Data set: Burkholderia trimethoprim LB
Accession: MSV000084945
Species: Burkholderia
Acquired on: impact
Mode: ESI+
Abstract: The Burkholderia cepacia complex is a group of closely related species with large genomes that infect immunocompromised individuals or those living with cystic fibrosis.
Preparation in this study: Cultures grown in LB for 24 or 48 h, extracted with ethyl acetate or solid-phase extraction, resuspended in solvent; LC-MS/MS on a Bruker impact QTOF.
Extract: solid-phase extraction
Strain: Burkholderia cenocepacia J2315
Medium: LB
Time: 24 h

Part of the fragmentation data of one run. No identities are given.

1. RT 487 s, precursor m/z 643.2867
70.065	14
199.024	5
227.019	6
229.154	5
245.113	100
246.115	11
261.007	37
262.011	4
263.003	4
332.972	8
342.182	8
401.101	5
455.266	4
643.285	12

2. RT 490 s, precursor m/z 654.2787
70.065	20
147.076	5
176.052	9
199.025	14
227.021	19
229.154	23
230.113	7
244.129	57
261.007	100
262.010	10
263.003	11
377.042	9
652.400	19
654.277	65

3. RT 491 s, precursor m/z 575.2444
70.065	31
155.081	12
199.024	23
217.133	16
227.019	23
229.154	64
230.157	9
245.128	14
261.007	100
262.009	12
263.003	12
286.178	14
383.228	21
575.245	16

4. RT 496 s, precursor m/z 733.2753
70.065	22
183.148	4
199.025	10
217.134	16
227.020	15
229.155	100
230.158	10
245.128	9
261.007	74
262.009	9
263.004	6
376.223	4
473.276	4
733.276	66

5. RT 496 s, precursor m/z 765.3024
70.065	12
136.076	8
183.150	5
199.025	12
227.020	14
229.155	100
230.158	11
249.160	10
261.008	76
262.013	9
263.004	6
505.303	6
537.154	4
765.302	51

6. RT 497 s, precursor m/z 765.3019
70.065	16
86.096	4
136.075	8
183.148	5
199.024	13
227.020	20
229.155	100
230.158	9
249.161	7
261.007	67
262.010	9
263.004	7
505.302	6
765.300	44

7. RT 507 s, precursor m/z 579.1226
70.065	8
110.070	4
181.086	10
229.155	9
363.040	6
499.149	16
517.104	82
518.109	21
519.101	8
532.130	8
579.123	100

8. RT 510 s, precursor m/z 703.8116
70.065	9
116.070	4
199.025	14
227.020	15
229.156	9
261.007	100
262.010	14
263.003	14
376.067	6
447.141	6
703.812	64

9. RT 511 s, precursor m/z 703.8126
70.064	6
116.071	4
199.024	14
227.019	17
229.154	12
261.007	100
262.009	13
263.004	14
376.065	8
447.138	5
474.746	3
703.811	65

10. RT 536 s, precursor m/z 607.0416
70.065	11
116.072	5
229.154	6
230.114	5
282.989	56
283.993	7
284.984	5
315.016	100
316.017	11
317.012	6

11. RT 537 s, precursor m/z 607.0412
70.065	8
229.154	4
230.114	4
282.990	68
283.993	6
284.985	6
315.015	100
316.019	11
317.013	9

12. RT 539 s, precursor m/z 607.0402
70.065	7
116.070	2
229.154	2
261.006	2
282.990	73
283.993	7
284.985	7
315.016	100
316.018	10
317.014	8
333.028	3
557.993	3

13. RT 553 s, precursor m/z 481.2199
70.065	23
122.071	15
183.149	8
199.024	29
211.996	13
227.019	21
229.154	39
235.155	18
245.983	10
261.007	100
262.010	14
263.003	16
263.151	32
264.153	7

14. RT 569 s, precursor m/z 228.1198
201.586	5
207.607	31
208.108	9
216.612	100
217.114	25
225.618	15

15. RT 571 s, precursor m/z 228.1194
158.049	5
207.607	29
208.599	7
216.612	100
217.114	23
225.617	12

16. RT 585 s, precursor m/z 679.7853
70.065	16
133.060	3
183.148	4
213.086	5
230.113	100
231.117	10
330.065	7
337.223	3
493.129	8
494.131	2
521.124	5
565.229	2
679.785	11

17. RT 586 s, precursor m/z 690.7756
70.065	3
229.155	3
230.114	10
330.065	12
358.059	4
394.060	5
398.241	4
493.129	25
494.133	6
495.125	4
562.225	3
682.263	5
682.763	5
690.775	100

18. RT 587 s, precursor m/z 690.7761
70.065	4
230.114	8
330.065	11
358.060	4
394.061	3
493.128	22
494.131	6
495.125	4
633.754	3
646.269	2
682.259	6
682.763	4
683.261	2
690.774	100

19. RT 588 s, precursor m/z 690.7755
70.064	4
229.153	4
230.113	11
330.065	11
358.060	3
394.061	4
493.129	23
494.134	5
646.267	4
682.262	6
682.761	5
690.773	100

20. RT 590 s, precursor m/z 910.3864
244.129	67
245.132	7
330.066	68
331.069	10
332.061	6
344.082	9
358.060	8
443.150	86
444.153	20
445.148	10
471.145	36
472.148	8
667.267	15
910.387	100

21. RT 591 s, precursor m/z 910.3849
244.130	67
245.132	6
330.066	67
331.069	12
332.062	6
344.082	8
358.061	7
443.150	87
444.153	21
445.148	10
471.145	31
472.148	9
667.268	14
910.388	100

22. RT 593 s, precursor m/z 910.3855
147.076	7
244.129	65
245.132	7
330.065	64
331.068	12
344.081	9
358.059	8
443.150	75
444.152	18
445.147	11
471.145	35
472.147	7
667.264	14
910.386	100

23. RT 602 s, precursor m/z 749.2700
70.064	6
229.154	9
276.018	4
330.064	24
331.067	4
394.060	36
395.062	7
422.054	30
423.058	5
493.127	84
494.130	20
495.126	12
521.121	6
749.268	100

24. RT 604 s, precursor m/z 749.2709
70.064	7
229.154	11
330.064	24
394.060	40
395.062	7
422.055	30
423.056	6
424.052	5
437.193	8
493.128	86
494.131	22
495.127	10
521.122	5
749.268	100

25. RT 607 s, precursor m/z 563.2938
70.066	11
72.080	6
118.087	4
120.082	4
171.150	5
199.143	6
217.135	5
344.182	8
398.232	6
459.282	7
487.279	11
563.294	100

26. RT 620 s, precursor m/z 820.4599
406.257	100
407.261	22
408.264	3
437.195	32
438.197	9

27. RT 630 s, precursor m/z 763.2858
70.065	5
229.154	10
261.008	4
344.081	21
394.061	38
395.062	8
396.056	5
422.054	32
423.057	7
507.144	80
508.147	17
509.142	10
535.138	6
763.284	100

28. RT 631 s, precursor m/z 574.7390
70.065	77
155.081	10
229.154	100
230.158	13
261.006	15
286.176	10
330.065	38
383.229	42
384.232	7
474.745	9
493.129	31
494.131	8
521.124	10
574.737	18

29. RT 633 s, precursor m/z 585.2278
330.065	50
331.068	7
344.083	11
358.060	16
359.064	4
443.150	60
444.151	11
493.130	14
494.133	5
528.683	11
529.188	8
536.251	6
585.227	100

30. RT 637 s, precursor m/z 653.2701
70.065	2
245.114	2
267.096	1
330.065	22
331.067	4
332.060	3
358.061	7
419.994	2
429.134	49
430.136	10
431.130	7
457.129	3
588.745	3
653.269	100

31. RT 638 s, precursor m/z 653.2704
70.065	2
245.113	3
330.065	27
331.067	4
332.061	4
358.061	7
359.062	2
429.134	51
430.137	12
431.131	9
432.135	1
457.129	3
589.252	2
653.270	100

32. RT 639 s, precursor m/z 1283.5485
330.065	9
429.134	13
455.264	8
457.128	24
458.132	5
583.323	22
584.326	7
827.430	35
828.431	14
911.384	5
1039.444	14
1040.448	8
1041.448	4
1283.551	100

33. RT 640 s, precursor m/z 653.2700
245.112	4
267.095	2
330.065	43
331.069	6
332.062	5
358.060	11
359.066	2
429.133	79
430.136	17
431.131	11
432.134	2
457.128	5
588.748	2
653.269	100

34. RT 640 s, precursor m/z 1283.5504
330.066	10
429.134	11
455.266	7
457.129	25
458.131	5
583.324	20
584.327	6
827.429	28
828.433	11
911.386	5
1039.444	13
1040.447	7
1041.444	3
1283.549	100

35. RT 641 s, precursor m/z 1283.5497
330.063	11
429.132	9
455.264	5
457.127	15
458.133	3
583.323	13
584.325	5
827.427	26
828.432	13
911.383	6
1039.441	13
1040.445	8
1041.444	5
1283.548	100

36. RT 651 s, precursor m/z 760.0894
465.122	5
499.112	20
500.112	5
503.087	12
529.102	12
561.075	14
618.092	7
712.083	7
760.088	100

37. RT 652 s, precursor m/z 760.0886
466.129	5
471.117	5
485.133	6
499.109	16
500.112	5
503.088	9
529.102	14
531.084	6
561.075	14
618.093	8
712.081	11
760.086	100

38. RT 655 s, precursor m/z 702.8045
70.065	2
330.065	14
331.067	3
358.059	5
429.133	42
430.137	9
431.129	5
457.127	5
653.265	4
653.770	3
702.803	100

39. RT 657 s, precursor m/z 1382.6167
330.064	5
429.133	5
455.265	4
457.128	14
583.324	13
584.327	4
911.385	6
926.496	28
927.499	14
928.502	3
1039.443	18
1040.445	10
1041.447	5
1382.618	100

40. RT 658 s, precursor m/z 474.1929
70.065	10
72.081	18
330.066	12
405.134	5
429.133	11
461.172	7
474.193	100

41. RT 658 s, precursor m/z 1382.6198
330.064	5
429.134	6
455.265	5
457.128	18
458.132	4
583.324	17
584.328	6
911.384	7
926.496	26
927.498	13
1039.443	18
1040.446	10
1041.446	4
1382.619	100

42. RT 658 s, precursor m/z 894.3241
116.070	5
233.128	21
261.124	14
279.134	5
344.081	11
376.186	5
378.064	33
379.067	6
406.060	23
491.149	99
492.151	26
493.146	13
519.145	13
894.321	100

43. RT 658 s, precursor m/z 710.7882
330.066	5
429.133	11
638.251	5
661.253	10
710.785	100

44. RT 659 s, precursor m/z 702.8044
330.065	19
331.068	3
332.061	3
344.182	2
358.061	7
429.133	69
430.137	14
431.131	10
432.133	2
457.129	7
653.269	4
653.771	3
654.270	2
702.803	100

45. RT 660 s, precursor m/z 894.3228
233.128	22
261.124	15
279.134	6
344.081	14
378.065	32
379.068	7
406.060	24
407.063	5
491.149	100
492.152	26
493.146	12
519.143	16
520.147	4
894.322	97

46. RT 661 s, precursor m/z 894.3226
116.070	4
233.128	21
261.124	16
279.132	6
344.080	14
378.065	34
379.068	7
406.060	28
407.063	6
491.149	100
492.151	24
493.148	13
519.144	14
894.322	100

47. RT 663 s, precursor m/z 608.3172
70.028	37
109.102	5
139.050	100
140.054	5
208.070	7
226.082	7
330.241	5
337.237	7
348.254	5
434.254	5
452.262	21

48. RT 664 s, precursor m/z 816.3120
70.065	11
263.139	67
264.141	8
330.064	48
331.068	9
332.061	5
358.060	11
360.192	50
361.194	9
429.134	90
430.136	20
431.130	9
457.127	7
816.311	100

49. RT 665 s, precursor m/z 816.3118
70.065	6
126.054	6
263.139	69
264.142	11
330.065	53
331.068	9
358.060	12
360.192	46
361.194	10
429.133	100
430.137	20
431.131	10
457.129	7
816.310	70

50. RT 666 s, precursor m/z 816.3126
70.065	8
263.139	65
264.141	10
330.064	51
331.068	9
332.061	6
358.060	13
360.191	48
361.195	9
429.133	100
430.135	21
431.131	12
457.128	7
816.311	63

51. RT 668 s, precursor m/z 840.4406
70.065	12
183.149	14
211.145	8
229.155	100
230.159	8
307.084	7
374.162	41
375.164	9
402.157	34
439.292	25
612.293	14
691.229	10
838.295	67
840.441	32

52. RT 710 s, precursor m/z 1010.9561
255.966	5
256.973	6
282.989	19
283.993	3
284.986	2
516.973	100
517.976	21
518.969	20
519.970	3

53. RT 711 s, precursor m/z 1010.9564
255.966	5
256.973	5
282.989	21
283.994	3
469.978	2
516.974	100
517.976	21
518.970	18
519.972	2

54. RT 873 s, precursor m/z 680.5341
231.144	9
350.258	42
350.759	18
351.260	4
353.266	100
354.270	20
515.396	26
515.897	19
516.399	6
516.900	2

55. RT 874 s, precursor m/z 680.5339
231.143	11
350.258	52
350.760	21
351.262	6
353.266	100
354.269	22
387.241	2
515.395	32
515.897	20
516.398	6

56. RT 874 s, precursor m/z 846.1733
350.258	100
350.760	39
351.261	11
351.761	3
352.252	2
359.264	2
515.396	49
515.897	32
516.400	12
516.902	3
517.394	2
680.532	4

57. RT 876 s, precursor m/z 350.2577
95.086	4
99.020	3
112.028	13
112.991	7
131.001	33
149.012	10
223.049	8
231.143	11
295.194	23
313.206	20
331.217	14
350.257	100

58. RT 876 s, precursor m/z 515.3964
85.101	5
112.028	29
131.001	15
223.049	23
231.143	34
240.149	6
295.194	15
313.206	14
331.216	9
350.257	100
350.759	40
351.260	12
387.241	16
515.395	45

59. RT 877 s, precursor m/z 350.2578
85.102	3
98.976	3
112.028	12
112.992	5
131.001	30
149.012	8
223.049	5
231.143	12
295.195	18
296.199	3
313.206	16
331.216	13
350.258	100

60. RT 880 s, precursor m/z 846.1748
350.258	100
350.760	40
351.260	14
351.762	2
515.395	50
515.896	33
516.399	10
680.533	3
681.035	3

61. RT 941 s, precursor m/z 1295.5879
659.286	100
659.787	3
660.289	32
661.293	7
977.434	18
977.936	20
978.438	12
978.938	5
1293.581	3
1295.583	64

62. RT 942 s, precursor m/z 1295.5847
659.285	100
659.787	3
660.289	35
661.293	8
977.436	24
977.936	25
978.437	13
978.936	6
1295.584	60

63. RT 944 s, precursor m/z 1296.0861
659.286	100
659.790	4
660.289	35
661.294	8
977.435	25
977.938	23
978.437	12
978.941	6
1296.084	40

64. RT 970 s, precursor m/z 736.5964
245.159	2
378.289	26
378.791	10
379.292	3
381.297	100
382.301	19
557.442	16
557.945	11
558.447	4

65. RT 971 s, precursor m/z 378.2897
85.101	4
112.028	21
131.002	30
149.011	10
223.050	6
245.156	5
323.226	17
324.228	5
341.237	17
359.246	12
378.289	100

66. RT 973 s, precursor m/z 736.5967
245.158	3
378.289	24
378.791	11
379.294	3
381.298	100
382.301	19
557.442	15
557.944	10
558.445	4

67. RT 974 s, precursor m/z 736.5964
245.159	4
378.290	28
378.791	13
379.293	3
381.297	100
382.301	20
557.443	20
557.945	13
558.446	5

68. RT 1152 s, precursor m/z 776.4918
111.043	6
119.085	100
120.089	5
731.435	13
776.492	29

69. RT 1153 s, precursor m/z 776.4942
91.054	4
95.049	4
111.044	9
119.085	100
120.088	8
129.054	5
133.064	7
731.437	9
732.439	5
776.492	33

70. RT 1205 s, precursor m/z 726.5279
91.054	3
111.044	5
119.085	100
120.088	9
129.054	6
133.064	3
135.080	6
681.472	7
682.479	3
726.530	20

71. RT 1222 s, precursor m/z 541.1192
200.952	5
541.120	100

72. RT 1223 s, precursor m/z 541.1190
200.952	5
541.120	100

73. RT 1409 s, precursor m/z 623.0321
475.994	27
540.006	73
623.031	100
